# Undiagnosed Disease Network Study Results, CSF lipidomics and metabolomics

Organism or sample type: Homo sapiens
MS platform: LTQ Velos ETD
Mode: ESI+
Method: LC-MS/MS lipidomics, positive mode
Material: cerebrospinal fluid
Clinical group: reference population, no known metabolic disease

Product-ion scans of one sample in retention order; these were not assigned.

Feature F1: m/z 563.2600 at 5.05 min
mass/charge: 507.153 545.398 503.206 505.268 546.263 527.228 554.248 502.539 357.034 471.004 528.242 509.415 496.409 519.191
height: 1.000 0.371 0.226 0.206 0.112 0.102 0.080 0.073 0.072 0.070 0.065 0.062 0.060 0.056

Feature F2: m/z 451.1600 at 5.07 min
mass/charge: 331.130 395.102 387.193 433.154 377.091 451.164 165.031 339.039 369.182 231.078 321.029 175.015 313.120 275.068
height: 1.000 0.876 0.542 0.516 0.409 0.403 0.150 0.127 0.085 0.072 0.061 0.056 0.050 0.040

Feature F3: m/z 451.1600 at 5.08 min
mass/charge: 395.069 387.139 433.132 394.249 331.110 395.688 377.074
height: 1.000 0.680 0.530 0.055 0.054 0.028 0.026

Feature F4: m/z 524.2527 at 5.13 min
mass/charge: 469.162 507.153 451.134 506.540 468.164 515.864 464.155 466.128 413.139 488.589 465.113 337.044
height: 1.000 0.314 0.182 0.123 0.123 0.062 0.026 0.022 0.022 0.022 0.021 0.020

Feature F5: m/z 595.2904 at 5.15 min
mass/charge: 481.174 425.112 539.228 409.105 133.086 213.054 195.041
height: 1.000 0.248 0.075 0.036 0.028 0.027 0.021

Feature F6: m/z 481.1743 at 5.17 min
mass/charge: 425.113 195.042 481.175 369.183 369.050 313.120 165.031 181.026 283.109
height: 1.000 0.453 0.367 0.128 0.111 0.109 0.078 0.049 0.034

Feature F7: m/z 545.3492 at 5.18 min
mass/charge: 478.352 489.196 444.832 485.151 503.424 539.609 498.572 472.857 479.223 527.453 280.695 536.714 528.419 437.243
height: 1.000 0.231 0.157 0.124 0.112 0.112 0.098 0.097 0.097 0.088 0.066 0.064 0.062 0.051

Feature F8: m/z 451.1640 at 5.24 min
mass/charge: 395.046 387.142 433.148 395.667
height: 1.000 0.153 0.140 0.023

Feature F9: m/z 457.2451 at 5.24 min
mass/charge: 213.008 156.138 157.142 372.166 401.034 195.100 181.082 136.042 103.037 299.073 177.033 336.130 111.077 143.054
height: 1.000 0.585 0.084 0.068 0.064 0.042 0.036 0.036 0.029 0.027 0.025 0.024 0.024 0.024

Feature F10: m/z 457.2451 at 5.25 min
mass/charge: 390.208 212.935 439.239 397.264 401.042 156.138 399.116 356.950 440.273 356.067 411.288 416.213 325.212 421.196
height: 1.000 0.645 0.600 0.424 0.415 0.388 0.386 0.293 0.243 0.222 0.205 0.199 0.178 0.166

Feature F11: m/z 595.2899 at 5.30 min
mass/charge: 481.175 425.112 409.108 133.086 213.054 103.038 539.226 121.028 137.902 511.761 322.794 255.810
height: 1.000 0.269 0.140 0.131 0.101 0.080 0.064 0.044 0.043 0.038 0.036 0.031

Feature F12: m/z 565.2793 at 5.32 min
mass/charge: 133.086 103.039 177.112 102.067 124.081 131.070 147.065 175.097 146.093 221.138 103.075 155.099 117.091 199.125
height: 1.000 0.896 0.375 0.243 0.154 0.126 0.109 0.102 0.088 0.080 0.077 0.070 0.058 0.054

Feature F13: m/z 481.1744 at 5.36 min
mass/charge: 425.112 195.042 481.174 369.050 313.120 369.182 165.031 181.026 283.109 245.093
height: 1.000 0.455 0.300 0.121 0.107 0.100 0.079 0.041 0.030 0.021

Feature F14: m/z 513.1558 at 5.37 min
mass/charge: 213.008 457.094 401.032 513.156 245.094 189.031 177.031
height: 1.000 0.675 0.132 0.096 0.060 0.044 0.040

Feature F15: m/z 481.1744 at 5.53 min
mass/charge: 425.113 195.042 481.174 369.050 313.120 181.026 245.094 369.182 165.031 189.031 283.110
height: 1.000 0.416 0.292 0.128 0.100 0.089 0.088 0.086 0.063 0.040 0.028

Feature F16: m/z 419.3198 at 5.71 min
mass/charge: 209.101 401.290 400.328 191.109 192.078 373.276 372.307 163.143 162.105
height: 1.000 0.268 0.183 0.150 0.134 0.104 0.078 0.057 0.027

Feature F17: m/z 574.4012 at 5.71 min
mass/charge: 133.086 177.112 102.067 124.081 146.094 155.099 221.139 131.070 117.091 134.089 199.124 375.146 432.250 113.059
height: 1.000 0.310 0.307 0.177 0.071 0.066 0.064 0.063 0.047 0.040 0.037 0.036 0.029 0.027

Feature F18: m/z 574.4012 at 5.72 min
mass/charge: 524.738 520.517 556.497 557.513 574.404 548.275 366.727 410.793 396.131 565.914 337.409 559.316 381.307 221.150
height: 1.000 0.631 0.262 0.141 0.120 0.115 0.081 0.076 0.071 0.070 0.066 0.056 0.054 0.052

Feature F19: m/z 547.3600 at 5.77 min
mass/charge: 538.159 538.854 529.324 530.345 487.236 475.396 474.686 488.336 512.251
height: 1.000 0.292 0.176 0.153 0.098 0.086 0.049 0.038 0.023

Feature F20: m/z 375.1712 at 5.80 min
mass/charge: 319.109 375.172 263.047
height: 1.000 0.608 0.466

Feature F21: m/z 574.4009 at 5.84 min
mass/charge: 524.651 556.375 557.386 520.527 574.401 502.349 466.882 514.255 487.126 538.421 396.299 507.368 555.427 565.732
height: 1.000 0.989 0.801 0.790 0.642 0.441 0.426 0.192 0.184 0.161 0.154 0.142 0.120 0.112

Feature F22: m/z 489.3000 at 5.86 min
mass/charge: 377.178 376.175 433.242 320.113 321.117 375.172 133.085 319.105 429.264 440.408 268.948 237.910 234.190
height: 1.000 0.684 0.221 0.167 0.145 0.112 0.037 0.032 0.031 0.027 0.024 0.024 0.023

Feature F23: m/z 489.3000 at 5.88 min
mass/charge: 433.208 432.268 377.151 376.151 471.311 431.205 472.303 433.890 375.160
height: 1.000 0.576 0.101 0.085 0.067 0.066 0.062 0.024 0.021

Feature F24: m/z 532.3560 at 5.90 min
mass/charge: 515.347 487.320 431.254 403.289 516.051
height: 1.000 0.348 0.087 0.031 0.021

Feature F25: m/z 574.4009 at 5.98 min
mass/charge: 133.086 177.112 102.067 124.081 131.070 134.089 221.140 155.099 178.117 117.092 175.096 103.039 415.190 146.093
height: 1.000 0.326 0.207 0.101 0.067 0.058 0.053 0.049 0.042 0.038 0.036 0.034 0.027 0.026

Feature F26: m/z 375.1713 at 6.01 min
mass/charge: 319.110 375.173 263.047
height: 1.000 0.627 0.474

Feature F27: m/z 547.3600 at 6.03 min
mass/charge: 530.406 481.178 529.427 487.392 488.355 538.515 541.370 533.275 532.449 517.533 473.218 490.772 431.398 475.341
height: 1.000 0.943 0.776 0.657 0.359 0.212 0.195 0.135 0.100 0.091 0.089 0.083 0.082 0.073

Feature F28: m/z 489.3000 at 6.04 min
mass/charge: 433.199 432.225 472.310 471.253 377.118 376.135 375.148
height: 1.000 0.393 0.332 0.247 0.107 0.071 0.023

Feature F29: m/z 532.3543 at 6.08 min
mass/charge: 375.172 431.234 487.297 319.109
height: 1.000 0.886 0.343 0.047

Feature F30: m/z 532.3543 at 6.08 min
mass/charge: 487.290 431.264 515.405 487.931
height: 1.000 0.240 0.031 0.026

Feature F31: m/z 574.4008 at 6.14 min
mass/charge: 133.086 177.112 103.039 102.067 124.081 131.070 375.155 134.088 179.184 109.892 436.326 296.866 153.979 410.118
height: 1.000 0.322 0.127 0.106 0.105 0.094 0.084 0.083 0.062 0.060 0.059 0.058 0.056 0.056

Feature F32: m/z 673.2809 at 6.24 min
mass/charge: 561.157 617.219 505.094 387.149 331.086 673.282 198.992 275.024
height: 1.000 0.545 0.253 0.199 0.198 0.096 0.076 0.020

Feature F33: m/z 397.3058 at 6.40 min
mass/charge: 379.286 304.732 337.169 290.001 351.268 388.875 271.119 267.259 309.178 361.275 339.164 380.151 209.053 323.083
height: 1.000 0.419 0.284 0.236 0.193 0.190 0.184 0.164 0.164 0.158 0.143 0.128 0.124 0.100

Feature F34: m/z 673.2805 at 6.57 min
mass/charge: 561.157 617.219 505.094 387.149 331.086 673.282 198.992 239.047 275.024 449.032 349.097
height: 1.000 0.601 0.248 0.210 0.196 0.100 0.078 0.021 0.021 0.021 0.020

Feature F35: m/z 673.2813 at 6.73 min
mass/charge: 561.157 617.219 505.094 387.149 331.086 673.282 198.992
height: 1.000 0.702 0.222 0.197 0.168 0.140 0.062

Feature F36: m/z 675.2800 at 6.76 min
mass/charge: 563.155 619.217 507.091 389.146 333.083 562.160 675.280 618.222 200.989 561.158 506.098 388.152 331.086 332.089
height: 1.000 0.604 0.234 0.186 0.176 0.166 0.110 0.099 0.069 0.043 0.041 0.034 0.032 0.030

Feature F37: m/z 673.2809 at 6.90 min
mass/charge: 561.157 617.219 505.094 387.149 331.086 673.282 198.992
height: 1.000 0.715 0.237 0.210 0.169 0.139 0.061

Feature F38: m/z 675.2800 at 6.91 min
mass/charge: 619.218 563.155 675.281 618.223 562.160 389.146 507.092 333.083 133.086 561.157 388.153 177.112 200.989
height: 1.000 0.826 0.333 0.146 0.142 0.136 0.114 0.070 0.061 0.035 0.027 0.026 0.025

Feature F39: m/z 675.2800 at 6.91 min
mass/charge: 619.248 618.453 568.849 563.172 617.351
height: 1.000 0.217 0.157 0.070 0.023

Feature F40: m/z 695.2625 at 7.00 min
mass/charge: 639.196 640.259 489.073 651.480 652.594 677.434 635.382 659.312
height: 1.000 0.220 0.142 0.098 0.075 0.060 0.054 0.044

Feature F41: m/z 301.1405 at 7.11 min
mass/charge: 283.214 255.169 273.314 167.182 241.179 240.252 243.178 259.273 203.240 245.215 284.201 173.200 231.219 265.304
height: 1.000 0.535 0.323 0.224 0.212 0.204 0.142 0.129 0.123 0.120 0.111 0.110 0.094 0.092

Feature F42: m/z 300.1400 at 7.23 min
mass/charge: 283.133 282.251 240.151 258.239 168.196 211.082 257.174 264.245 271.299 256.286 202.998 259.154 265.284 274.935
height: 1.000 0.834 0.271 0.188 0.113 0.080 0.079 0.078 0.068 0.058 0.057 0.056 0.052 0.050

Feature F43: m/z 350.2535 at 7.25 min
mass/charge: 171.123 218.150 144.102 332.245 143.060 115.138 333.221
height: 1.000 0.856 0.054 0.053 0.048 0.029 0.028

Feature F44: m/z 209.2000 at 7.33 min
mass/charge: 191.105 149.016 167.066 182.192 163.153 153.142 181.114 121.125 135.172 192.201 113.059
height: 1.000 0.614 0.422 0.388 0.110 0.073 0.068 0.036 0.030 0.027 0.020

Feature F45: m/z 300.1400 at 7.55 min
mass/charge: 90.067 268.239 283.102 282.179 254.231 264.196 272.225 244.050 211.207 212.078 281.338 241.141 240.130 225.275
height: 1.000 0.474 0.430 0.316 0.149 0.048 0.038 0.037 0.035 0.028 0.025 0.023 0.022 0.022

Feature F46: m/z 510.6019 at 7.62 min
mass/charge: 192.096 210.129 163.117 191.090 193.102 164.123 162.111 133.084 134.090 209.123 211.133 150.085 191.112
height: 1.000 0.759 0.497 0.414 0.350 0.340 0.098 0.051 0.047 0.033 0.027 0.027 0.020

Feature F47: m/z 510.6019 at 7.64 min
mass/charge: 210.125 492.601 192.096 191.079 163.143 193.121 211.110 209.173 493.454 490.676 162.085 164.150 150.111
height: 1.000 0.582 0.347 0.155 0.129 0.128 0.064 0.061 0.040 0.036 0.033 0.031 0.029

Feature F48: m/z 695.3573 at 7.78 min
mass/charge: 686.602 659.306 657.556 652.867 637.516 656.373 677.438 638.409 219.102 660.503 587.582 329.350 477.066 654.207
height: 1.000 0.347 0.124 0.096 0.091 0.086 0.068 0.066 0.065 0.058 0.044 0.036 0.033 0.033

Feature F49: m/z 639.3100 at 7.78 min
mass/charge: 583.249 527.186 582.246 526.183 639.312 394.090 395.092 393.086 338.027 337.024 471.123 525.177 470.122 339.029
height: 1.000 0.298 0.285 0.166 0.148 0.081 0.066 0.052 0.034 0.032 0.030 0.029 0.024 0.024

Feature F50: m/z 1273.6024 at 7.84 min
mass/charge: 581.242 525.182 637.305 393.086 337.025 469.115
height: 1.000 0.235 0.224 0.077 0.059 0.027

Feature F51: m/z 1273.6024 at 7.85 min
mass/charge: 637.277 581.215 525.130 469.156 637.905
height: 1.000 0.387 0.131 0.023 0.021

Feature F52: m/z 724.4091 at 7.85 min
mass/charge: 638.350 707.573 706.671 666.529 637.283 406.158 518.230 681.721 676.195 689.628 696.870 690.387 663.539 645.365
height: 1.000 0.495 0.414 0.369 0.340 0.268 0.257 0.239 0.221 0.206 0.204 0.202 0.202 0.177

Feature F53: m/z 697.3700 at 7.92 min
mass/charge: 637.315 659.408 638.380 688.372 660.443 658.739 641.231 689.027
height: 1.000 0.290 0.148 0.088 0.075 0.032 0.026 0.024

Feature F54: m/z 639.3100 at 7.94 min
mass/charge: 583.249 527.186 582.246 526.183 639.312 394.089 395.091 393.086 338.027 471.125 337.024 525.179 339.028
height: 1.000 0.273 0.237 0.149 0.146 0.087 0.066 0.046 0.031 0.028 0.028 0.026 0.020

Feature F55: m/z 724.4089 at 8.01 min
mass/charge: 706.511 707.526 638.374 666.516 680.464 663.483 661.710 685.955 482.470 632.075 694.502 659.366 705.550 688.314
height: 1.000 0.802 0.466 0.336 0.314 0.218 0.209 0.201 0.198 0.177 0.174 0.173 0.167 0.160

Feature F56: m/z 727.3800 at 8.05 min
mass/charge: 669.331 613.269 727.383 369.182 670.337 557.205 525.164
height: 1.000 0.438 0.193 0.134 0.071 0.060 0.032

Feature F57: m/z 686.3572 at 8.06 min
mass/charge: 386.208 505.078 255.231 557.169 260.115 571.405 469.712 303.894 646.102 318.981 188.081 115.046 131.857
height: 1.000 0.356 0.334 0.330 0.323 0.310 0.305 0.264 0.260 0.255 0.249 0.242 0.242

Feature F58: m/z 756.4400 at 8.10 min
mass/charge: 669.331 613.270 756.434 369.182 133.086 557.210 177.113 140.981 218.776 375.656 590.869 529.166 256.764 649.833
height: 1.000 0.483 0.189 0.159 0.144 0.081 0.077 0.046 0.036 0.035 0.035 0.034 0.032 0.032

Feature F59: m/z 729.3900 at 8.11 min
mass/charge: 670.335 671.338 614.271 729.394 615.273 669.329 613.270 369.181 370.185 558.203 525.164 371.188 184.072
height: 1.000 0.560 0.317 0.209 0.158 0.145 0.079 0.066 0.064 0.039 0.030 0.023 0.020

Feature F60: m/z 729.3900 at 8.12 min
mass/charge: 670.419 671.415 669.442
height: 1.000 0.198 0.179
